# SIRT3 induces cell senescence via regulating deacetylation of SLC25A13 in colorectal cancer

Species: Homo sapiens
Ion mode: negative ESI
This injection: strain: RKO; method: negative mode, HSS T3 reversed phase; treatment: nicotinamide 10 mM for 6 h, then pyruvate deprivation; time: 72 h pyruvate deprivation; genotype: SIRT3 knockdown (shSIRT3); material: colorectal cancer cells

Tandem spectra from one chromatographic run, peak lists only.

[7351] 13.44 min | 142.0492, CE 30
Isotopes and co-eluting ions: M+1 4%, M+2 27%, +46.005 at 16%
strong (>30%): 113.9244 142.0492
medium (5-30%): 99.0433 115.0284 116.0235
weak (<5%): 79.0501 85.8774 114.0548

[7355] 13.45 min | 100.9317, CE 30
strong (>30%): 100.9317
weak (<5%): 57.0327 58.0279 73.0276 74.0229

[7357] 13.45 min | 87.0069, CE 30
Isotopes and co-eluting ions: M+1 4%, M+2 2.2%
strong (>30%): 87.0069
weak (<5%): 65.9346

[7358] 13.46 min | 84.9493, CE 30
strong (>30%): 84.9494
weak (<5%): 57.9917 68.9545

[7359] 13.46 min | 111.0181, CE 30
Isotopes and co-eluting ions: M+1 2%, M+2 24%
strong (>30%): 111.0182
medium (5-30%): 59.0120 68.0123
weak (<5%): 67.0283

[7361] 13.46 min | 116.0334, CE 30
strong (>30%): 99.9240
medium (5-30%): 100.9240
weak (<5%): 73.0276

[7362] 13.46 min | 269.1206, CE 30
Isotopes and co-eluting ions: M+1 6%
strong (>30%): 269.1206
weak (<5%): 62.9625 197.0265 198.0338 230.0244

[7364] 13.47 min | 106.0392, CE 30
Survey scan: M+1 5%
strong (>30%): 106.0392
medium (5-30%): 64.0175 65.0127
weak (<5%): 65.9967 66.0829 76.0704 89.9239

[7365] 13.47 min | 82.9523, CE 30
strong (>30%): 82.9523
weak (<5%): 66.9575

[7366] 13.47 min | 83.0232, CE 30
strong (>30%): 83.0232
medium (5-30%): 66.9574 67.7295

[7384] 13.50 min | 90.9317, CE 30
strong (>30%): 90.9317
weak (<5%): 65.0127

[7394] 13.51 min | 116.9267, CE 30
strong (>30%): 116.9267
medium (5-30%): 73.0277 99.9240
weak (<5%): 68.9412 99.0069 100.9239

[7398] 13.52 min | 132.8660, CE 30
strong (>30%): 132.8660
weak (<5%): 92.0235 107.0345 115.9190

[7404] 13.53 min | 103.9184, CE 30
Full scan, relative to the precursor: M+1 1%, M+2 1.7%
strong (>30%): 103.9184
medium (5-30%): 87.9235
weak (<5%): 59.0120 72.9913 75.0069

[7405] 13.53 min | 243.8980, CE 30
strong (>30%): 61.9866 197.9049 243.8981
weak (<5%): 103.9184 151.9124 215.9194

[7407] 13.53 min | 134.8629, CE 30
strong (>30%): 134.8635
weak (<5%): 89.9237 92.0236

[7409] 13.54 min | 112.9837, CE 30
strong (>30%): 68.9940
weak (<5%): 69.0326 112.9837

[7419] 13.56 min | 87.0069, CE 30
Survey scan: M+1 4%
strong (>30%): 87.0069
medium (5-30%): 59.0120
weak (<5%): 53.9712 66.0815 83.9286

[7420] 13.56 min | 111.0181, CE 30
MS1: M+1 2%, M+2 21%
strong (>30%): 111.0181
weak (<5%): 59.0120 67.0283 68.0124 79.9848

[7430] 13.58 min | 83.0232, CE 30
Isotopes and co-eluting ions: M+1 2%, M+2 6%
strong (>30%): 83.0232
weak (<5%): 66.9574 67.9998

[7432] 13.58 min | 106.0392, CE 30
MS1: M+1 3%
strong (>30%): 87.9235 106.0392
medium (5-30%): 64.0175 65.0128 89.9238 103.9183
weak (<5%): 64.0047 65.9967

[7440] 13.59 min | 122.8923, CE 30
strong (>30%): 87.9234 95.0120 122.8923
medium (5-30%): 81.0439 94.0278 105.9340
weak (<5%): 67.0283 82.0279 82.0391 96.0437

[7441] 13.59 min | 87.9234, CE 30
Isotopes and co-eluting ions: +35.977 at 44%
strong (>30%): 71.0120 87.9234
medium (5-30%): 59.0120 60.9914

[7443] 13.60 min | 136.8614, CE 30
strong (>30%): 136.8610
medium (5-30%): 92.9182 93.0327
weak (<5%): 94.0280 94.0363 108.0199 108.8978

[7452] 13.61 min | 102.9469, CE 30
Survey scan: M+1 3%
strong (>30%): 57.0327 58.9572 87.9235
medium (5-30%): 59.0121 73.0277

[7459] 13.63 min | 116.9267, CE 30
strong (>30%): 116.9267
medium (5-30%): 73.0277 99.9239
weak (<5%): 99.0069 100.9241

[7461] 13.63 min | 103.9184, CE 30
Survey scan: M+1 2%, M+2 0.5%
strong (>30%): 103.9184
weak (<5%): 59.0122 72.9914 75.0069 85.9280 87.9233

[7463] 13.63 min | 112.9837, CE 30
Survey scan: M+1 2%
strong (>30%): 68.9940
medium (5-30%): 112.9839
weak (<5%): 69.0327 85.0276

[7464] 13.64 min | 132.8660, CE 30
strong (>30%): 132.8660
medium (5-30%): 107.0345
weak (<5%): 65.0126 92.0236 115.9186

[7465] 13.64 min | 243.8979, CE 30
strong (>30%): 61.9866 197.9050 243.8982
weak (<5%): 103.9184 149.9115 151.9133 215.9189

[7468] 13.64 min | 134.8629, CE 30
strong (>30%): 134.8635
medium (5-30%): 92.0236

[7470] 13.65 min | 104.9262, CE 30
strong (>30%): 87.9235 104.9261
medium (5-30%): 59.0119 64.0175 65.0129 72.9913 75.0069
weak (<5%): 71.0456 89.9240

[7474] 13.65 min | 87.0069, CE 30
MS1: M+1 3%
strong (>30%): 87.0069
weak (<5%): 50.9648 59.0120 68.0084 78.9646

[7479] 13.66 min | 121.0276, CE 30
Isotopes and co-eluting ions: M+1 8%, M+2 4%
strong (>30%): 121.0277
medium (5-30%): 94.0280
weak (<5%): 65.9967 91.9194 93.0326 108.0198

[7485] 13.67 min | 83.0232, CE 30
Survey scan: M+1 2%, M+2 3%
strong (>30%): 83.0232
weak (<5%): 66.9575

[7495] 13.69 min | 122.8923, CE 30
strong (>30%): 87.9235 95.0120 122.8923
medium (5-30%): 81.0438 82.0391 94.0281 95.0312 96.0435 105.9340
weak (<5%): 61.9296 65.0772 69.8903 79.0282 82.0280 108.1467

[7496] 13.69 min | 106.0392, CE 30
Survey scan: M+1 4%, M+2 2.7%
strong (>30%): 106.0392
medium (5-30%): 64.0175 65.0128 68.0768 87.9235 89.9239 103.9182
weak (<5%): 55.9139 64.0048 65.9966 95.9716

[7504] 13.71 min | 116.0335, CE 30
strong (>30%): 99.9239
medium (5-30%): 73.0277
weak (<5%): 99.0066 116.0337

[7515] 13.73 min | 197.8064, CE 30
strong (>30%): 160.8403 162.8374 197.8064
medium (5-30%): 61.9866 103.9184 122.8924 123.9000 141.9108 153.8982
weak (<5%): 163.8382 169.9057

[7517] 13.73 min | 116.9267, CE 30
strong (>30%): 116.9267
medium (5-30%): 99.9240
weak (<5%): 73.0277 100.9242
